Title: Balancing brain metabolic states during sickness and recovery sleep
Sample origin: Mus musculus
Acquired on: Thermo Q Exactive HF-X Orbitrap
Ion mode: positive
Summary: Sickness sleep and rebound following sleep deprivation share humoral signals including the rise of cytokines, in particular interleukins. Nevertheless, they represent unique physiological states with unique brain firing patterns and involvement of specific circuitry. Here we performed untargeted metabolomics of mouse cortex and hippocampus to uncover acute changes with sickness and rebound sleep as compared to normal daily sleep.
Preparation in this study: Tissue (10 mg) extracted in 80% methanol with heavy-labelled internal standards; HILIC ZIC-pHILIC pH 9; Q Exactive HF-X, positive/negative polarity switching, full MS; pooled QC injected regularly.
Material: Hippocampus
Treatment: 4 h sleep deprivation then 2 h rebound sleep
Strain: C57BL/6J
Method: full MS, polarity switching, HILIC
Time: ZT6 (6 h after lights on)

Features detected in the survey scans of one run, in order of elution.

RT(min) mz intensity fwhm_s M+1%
8.35 120.076 1.3e6 3 -
8.35 120.067 1.0e6 9 -
8.35 233.149 5.3e5 10 -
8.35 389.104 4.4e5 8 -
8.35 120.057 4.4e5 8 -
8.35 622.787 4.3e5 12 67
8.35 220.081 3.4e5 9 -
8.35 162.076 3.0e5 28 -
8.35 255.016 3.0e5 8 -
8.37 128.107 5.0e6 46 -
8.37 265.085 2.7e6 9 11
8.37 360.149 1.5e6 8 19
8.37 574.094 1.1e6 8 24
8.37 361.057 1.0e6 8 21
8.37 148.097 9.7e5 12 -
8.37 480.115 9.3e5 7 -
8.37 84.044 8.3e5 13 -
8.37 383.039 5.6e5 4 -
8.37 484.146 4.6e5 8 -
8.37 127.039 4.0e5 19 -
8.37 309.094 3.9e5 17 -
8.37 166.086 3.7e5 11 -
8.37 161.092 3.0e5 11 -
8.37 145.050 3.0e5 18 -
8.39 198.097 3.3e6 15 -
8.39 194.066 2.3e6 9 -
8.39 296.097 1.9e6 8 12
8.39 148.004 1.7e6 7 -
8.39 95.013 1.6e6 9 -
8.39 141.018 1.0e6 11 -
8.39 212.071 1.0e6 11 -
8.39 129.018 7.3e5 10 -
8.39 203.139 7.1e5 9 -
8.39 301.108 4.8e5 8 -
8.39 124.079 4.7e5 7 -
8.41 107.065 5.1e6 8 -
8.41 122.081 4.3e6 9 -
8.41 128.018 2.7e6 3 -
8.41 78.067 2.1e6 9 -
8.41 245.080 2.0e6 8 -
8.41 212.101 1.5e6 34 -
8.41 212.090 1.2e6 8 -
8.41 121.062 6.4e5 8 -
8.41 85.028 5.7e5 22 -
8.41 212.104 5.5e5 6 -
8.41 398.033 5.1e5 6 -
8.41 304.083 4.7e5 8 -
8.41 250.091 4.5e5 10 -
8.41 149.117 4.2e5 44 -
8.41 382.115 3.1e5 10 -
8.41 113.023 3.1e5 9 -
8.43 124.087 4.5e6 18 8
8.43 170.058 3.7e6 4 -
8.43 124.073 2.2e6 9 -
8.43 773.076 8.5e5 6 -
8.43 495.109 7.0e5 4 -
8.43 620.124 6.4e5 4 -
8.43 523.047 5.7e5 7 -
8.43 301.985 3.3e5 7 -
8.43 304.150 3.3e5 9 -
8.43 351.158 3.2e5 8 -
8.43 117.091 3.1e5 42 -
8.44 104.107 6.5e6 3 -
8.44 241.129 3.6e6 9 9
8.44 126.033 1.7e6 4 -
8.44 276.192 1.0e6 10 -
8.44 120.054 7.8e5 3 -
8.44 552.083 5.1e5 6 -
8.44 205.118 4.4e5 6 -
8.44 136.105 3.0e5 9 -
8.46 102.128 1.2e6 89 -
8.46 327.008 7.7e5 208 -
8.46 212.069 7.3e5 11 -
8.46 280.092 4.0e5 4 -
8.46 182.190 3.3e5 27 -
8.46 173.092 3.1e5 6 -
8.48 191.103 6.0e6 8 -
8.48 751.094 2.8e6 12 -
8.48 753.090 7.8e5 8 -
8.48 689.087 7.3e5 6 118
8.48 441.131 5.5e5 4 -
8.50 126.033 4.9e6 14 -
8.50 442.127 2.3e6 6 -
8.52 259.107 6.3e6 6 -
8.52 174.087 1.9e6 9 -
8.52 86.096 1.4e6 6 -
8.54 688.587 1.8e6 12 48
8.54 697.101 1.5e6 7 -
8.54 150.027 8.9e5 117 -
8.54 107.070 6.1e5 214 -
8.56 258.122 5.5e6 7 -
8.56 393.077 3.4e6 6 -
8.56 876.109 2.3e6 9 41
8.56 503.061 2.2e6 11 -
8.56 518.092 2.1e6 9 -
8.56 252.036 1.4e6 8 -
8.56 233.113 1.1e6 9 -
8.57 361.087 4.9e6 11 -
8.57 98.984 4.0e6 11 -
8.57 446.159 3.6e6 12 24
8.57 256.908 3.1e6 7 -
8.57 259.320 3.1e6 9 -
8.57 813.601 1.2e6 10 55
8.57 633.154 8.2e5 8 -
8.57 126.434 7.7e5 12 -
8.57 125.611 7.3e5 10 -
8.59 108.011 5.5e6 10 -
8.59 261.604 3.9e6 7 -
8.59 127.019 3.8e6 9 -
8.59 283.109 3.3e6 9 -
8.59 536.165 1.1e6 9 -
8.59 469.197 8.6e5 10 -
8.59 71.072 7.8e5 8 -
8.61 145.044 2.1e6 11 -
8.61 86.096 1.9e6 8 -
8.61 240.099 1.5e6 9 -
8.61 445.162 1.3e6 10 -
8.61 129.091 8.3e5 10 -
8.63 336.087 3.5e6 12 -
8.67 132.048 5.1e6 7 -
8.67 132.102 3.5e6 13 -
8.69 215.069 3.9e6 7 -
8.70 230.096 6.1e6 8 -
8.72 72.055 3.0e6 6 -
8.72 186.106 1.3e6 8 -
8.74 132.519 5.0e6 16 -
8.74 131.635 2.6e6 11 -
8.74 132.520 2.5e6 12 -
8.76 131.637 4.5e6 16 -
8.76 525.285 1.9e6 4 -
8.76 94.062 1.6e6 8 -
8.76 65.786 1.4e6 10 -
8.78 349.067 3.2e6 9 -
8.78 87.079 3.1e6 14 -
8.78 65.785 2.1e6 10 -
8.78 238.976 1.3e6 7 -
8.78 87.017 1.3e6 12 -
8.80 264.143 3.4e6 10 -
8.80 115.050 3.0e6 13 -
8.80 72.055 2.4e6 10 -
8.80 87.016 1.9e6 11 -
8.82 343.164 3.6e6 16 -
8.83 695.132 6.5e6 6 -
8.83 260.135 1.3e6 4 -
8.87 261.144 3.8e6 7 -
8.89 83.060 4.2e6 7 -
8.89 110.027 3.5e6 8 -
8.89 255.145 2.4e6 7 -
8.89 655.153 1.8e6 4 -
8.91 136.021 1.5e6 12 -
8.91 113.000 1.3e6 9 -
8.91 304.113 1.1e6 7 -
8.91 107.070 6.6e5 8 -
8.91 104.107 5.4e5 4 -
8.93 147.090 6.0e6 6 -
8.93 147.061 4.7e6 4 -
8.93 189.123 2.9e6 7 -
8.93 130.061 2.2e6 4 -
8.93 120.065 2.1e6 9 -
8.93 162.022 2.1e6 10 -
8.93 291.064 2.0e6 8 -
8.93 100.021 1.6e6 9 -
8.93 290.080 1.2e6 7 -
8.93 170.092 1.1e6 14 -
8.93 116.016 5.1e5 8 -
8.95 542.068 5.7e6 8 -
8.95 77.021 5.1e6 10 -
8.95 130.038 4.5e6 6 -
8.95 309.088 4.2e6 9 -
8.95 77.022 3.6e6 10 -
8.95 428.036 1.7e6 8 -
8.95 524.057 1.7e6 10 -
8.95 73.789 1.3e6 7 -
8.95 146.558 1.2e6 9 -
8.95 76.021 1.1e6 6 -
8.95 173.081 1.0e6 23 -
8.95 73.790 6.5e5 7 -
8.95 163.133 5.8e5 8 -
8.96 233.059 4.5e6 11 -
8.96 147.084 2.7e6 10 -
8.96 130.040 2.5e6 6 -
8.96 147.097 1.7e6 10 -
8.96 454.160 1.4e6 9 -
8.96 245.059 1.2e6 10 -
8.96 98.984 4.8e5 6 -
8.98 147.087 4.4e6 9 -
8.98 147.095 1.8e6 9 -
8.98 308.104 1.5e6 8 -
8.98 142.032 1.3e6 8 -
8.98 199.169 6.7e5 8 -
8.98 115.095 5.5e5 9 -
9.00 247.166 8.3e5 10 -
9.02 146.559 2.3e6 9 -
9.02 147.596 2.3e6 11 -
9.02 91.054 1.2e6 21 -
9.02 129.619 1.2e6 7 -
9.02 130.482 1.0e6 9 -
9.02 95.013 7.6e5 7 -
9.02 195.088 6.1e5 16 -
9.04 112.039 1.7e6 10 -
